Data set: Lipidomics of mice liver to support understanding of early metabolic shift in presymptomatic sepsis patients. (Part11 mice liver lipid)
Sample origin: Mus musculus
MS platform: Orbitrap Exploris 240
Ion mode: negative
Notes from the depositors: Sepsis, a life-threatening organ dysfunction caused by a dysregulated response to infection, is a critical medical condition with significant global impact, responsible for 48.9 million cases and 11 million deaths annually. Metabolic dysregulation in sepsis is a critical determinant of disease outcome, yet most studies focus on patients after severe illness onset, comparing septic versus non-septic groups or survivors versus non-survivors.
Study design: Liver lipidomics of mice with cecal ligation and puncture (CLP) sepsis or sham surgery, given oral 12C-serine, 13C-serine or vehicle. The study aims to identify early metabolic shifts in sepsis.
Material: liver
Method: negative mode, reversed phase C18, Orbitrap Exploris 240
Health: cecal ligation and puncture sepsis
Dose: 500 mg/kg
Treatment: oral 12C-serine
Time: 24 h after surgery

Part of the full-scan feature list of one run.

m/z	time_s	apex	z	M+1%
384.161	342	5.3e4	-	-
890.450	342	2.3e5	1	45
963.475	342	2.2e5	1	55
494.106	342	1.4e5	-	-
201.071	342	1.1e5	-	-
941.492	342	9.0e4	-	-
1099.449	342	8.2e4	-	-
818.450	342	7.8e4	-	-
1090.479	342	7.3e4	-	-
492.362	342	7.0e4	-	-
495.244	342	6.7e4	-	-
960.521	342	6.5e4	-	-
449.312	342	5.5e4	-	-
204.940	342	5.4e4	-	-
371.041	342	5.1e4	-	-
810.508	343	2.6e5	1	62
465.247	343	1.4e5	-	-
896.467	343	1.1e5	-	-
1149.462	343	8.5e4	-	-
858.460	343	7.0e4	-	-
982.505	343	7.0e4	-	-
291.200	343	5.8e4	-	-
892.530	344	2.4e5	1	57
969.494	344	1.2e5	-	-
954.502	344	1.1e5	1	72
1022.490	344	1.0e5	-	-
949.491	344	9.1e4	1	48
814.515	344	7.2e4	-	-
1026.425	344	6.2e4	-	-
910.504	344	6.0e4	-	-
842.515	344	1.1e5	1	52
347.020	344	6.9e4	-	-
764.501	344	5.1e4	-	-
320.886	345	5.2e4	-	-
904.487	346	6.6e4	-	-
259.816	346	5.1e4	-	-
916.531	347	5.1e4	-	-
230.843	347	5.1e4	-	-
242.898	349	5.6e4	-	-
299.866	349	5.3e4	-	-
733.549	349	2.0e5	1	47
638.833	351	7.8e4	-	-
297.869	351	5.5e4	-	-
975.503	353	5.6e4	1	67
989.491	353	1.6e5	1	60
1057.476	353	1.1e5	1	49
706.821	353	5.2e4	-	-
995.508	354	8.9e4	1	51
710.477	354	5.1e4	-	-
758.497	355	2.4e5	1	40
1082.451	355	7.2e4	-	-
1059.460	355	6.0e4	-	-
909.549	355	5.9e4	1	68
1073.437	355	5.8e4	1	74
963.525	355	5.7e4	-	-
937.467	355	5.4e4	-	-
769.502	355	5.1e4	-	-
1127.446	355	5.0e4	-	-
324.942	356	6.1e4	-	-
1144.422	356	5.7e4	-	-
1124.440	356	5.2e4	-	-
203.087	357	1.9e5	-	-
817.534	357	1.8e5	1	57
1128.448	357	1.6e5	1	62
1004.508	357	1.6e5	1	66
914.524	357	1.3e5	1	69
203.074	357	1.1e5	-	-
942.473	357	9.7e4	1	57
201.071	357	9.7e4	-	-
1056.451	357	9.4e4	-	-
1061.464	357	8.9e4	1	56
1258.407	357	5.9e4	-	-
1092.477	357	5.7e4	-	-
1118.419	357	5.4e4	1	98
950.479	357	5.2e4	-	-
491.244	357	5.0e4	-	-
858.502	357	2.6e5	-	-
1066.477	357	1.9e5	1	51
743.138	357	1.4e5	-	-
789.144	357	1.2e5	-	-
790.145	357	1.2e5	1	77
744.140	357	1.1e5	1	74
952.491	357	1.0e5	1	68
936.458	357	9.9e4	-	-
982.517	357	9.4e4	1	77
1196.436	357	9.0e4	1	60
885.515	357	8.2e4	1	63
857.131	357	7.8e4	-	-
991.469	357	7.6e4	-	-
1014.464	357	7.5e4	1	85
1004.444	357	7.4e4	-	-
1030.507	357	7.1e4	-	-
946.476	357	7.0e4	1	65
348.984	357	7.0e4	-	-
391.031	357	6.4e4	-	-
859.109	357	5.9e4	1	72
994.479	357	5.8e4	-	-
920.480	358	1.4e5	1	52
988.465	358	1.2e5	-	-
962.520	358	7.7e4	-	-
1058.456	358	6.4e4	-	-
1083.460	358	5.6e4	-	-
1190.420	358	5.4e4	-	-
1072.429	358	5.1e4	-	-
239.949	359	2.0e5	-	-
1060.460	359	1.6e5	-	-
934.522	359	1.0e5	-	-
220.814	359	6.0e4	-	-
626.253	359	5.2e4	-	-
1000.495	359	9.8e4	-	-
926.491	359	9.0e4	-	-
1134.465	359	8.5e4	-	-
300.003	359	6.9e4	-	-
460.104	359	6.6e4	-	-
299.919	359	6.2e4	-	-
1050.432	359	5.6e4	-	-
284.950	359	5.4e4	-	-
987.476	359	5.3e4	-	-
271.921	360	9.7e4	-	-
535.289	360	7.9e4	-	-
1016.470	360	6.4e4	-	-
860.498	360	5.2e4	-	-
306.937	361	1.4e5	-	-
212.946	361	7.2e4	-	-
681.422	361	5.2e4	-	-
968.474	361	5.0e4	-	-
204.974	361	2.5e5	-	-
297.003	361	6.9e4	-	-
970.490	361	6.6e4	-	-
870.469	361	5.6e4	-	-
948.480	362	9.2e4	-	-
935.530	362	7.1e4	-	-
362.934	362	6.8e4	-	-
313.968	362	6.8e4	-	-
1178.461	362	6.6e4	-	-
514.164	362	5.3e4	-	-
922.481	363	1.7e5	1	43
495.244	363	7.4e4	-	-
507.294	363	7.3e4	-	-
990.467	363	5.1e4	-	-
212.953	363	5.1e4	-	-
892.531	363	2.6e5	1	52
840.530	363	2.3e5	1	52
986.534	363	2.1e5	1	45
984.453	363	1.6e5	1	56
762.507	363	1.5e5	1	42
902.524	363	1.2e5	1	52
1052.440	363	1.1e5	1	46
1116.492	363	1.1e5	1	47
844.466	363	1.0e5	-	-
885.543	363	9.7e4	-	-
964.538	363	8.6e4	1	52
867.550	363	8.6e4	-	-
1002.507	363	6.6e4	1	45
1046.424	363	6.3e4	1	67
900.488	363	6.1e4	1	69
906.449	363	6.0e4	-	-
951.521	363	5.9e4	-	-
1114.409	363	5.0e4	1	61
1090.477	363	5.0e4	-	-
602.482	364	2.4e5	1	29
1048.503	364	2.0e5	1	56
954.503	364	1.7e5	1	58
491.359	364	1.3e5	-	-
828.562	364	1.3e5	1	44
900.576	364	1.3e5	1	55
908.518	364	1.2e5	1	62
1022.490	364	1.1e5	1	48
814.515	364	9.4e4	1	62
203.082	364	7.9e4	-	-
1110.475	364	7.8e4	1	61
231.871	364	6.9e4	-	-
1038.474	364	6.8e4	1	76
1084.459	364	6.4e4	-	-
876.506	364	6.4e4	-	-
467.189	364	6.1e4	-	-
976.502	364	6.0e4	-	-
971.495	364	5.5e4	1	92
1246.451	364	5.4e4	-	-
1054.521	364	6.4e4	1	85
821.516	364	6.3e4	-	-
449.312	364	5.1e4	-	-
960.520	365	7.6e4	1	43
784.512	365	5.5e4	-	-
862.560	366	1.5e5	1	54
935.441	366	6.6e4	-	-
709.481	366	5.9e4	-	-
223.028	367	2.3e5	-	-
313.078	367	2.2e5	1	22
866.449	367	1.9e5	1	44
820.513	367	1.2e5	-	-
894.204	367	1.1e5	1	64
945.202	367	8.1e4	1	90
1002.427	367	6.4e4	1	47
873.470	367	6.4e4	-	-
794.450	367	6.3e4	1	49
240.059	367	6.1e4	-	-
834.460	367	5.9e4	-	-
966.103	368	2.7e5	-	-
867.186	368	1.7e5	1	82
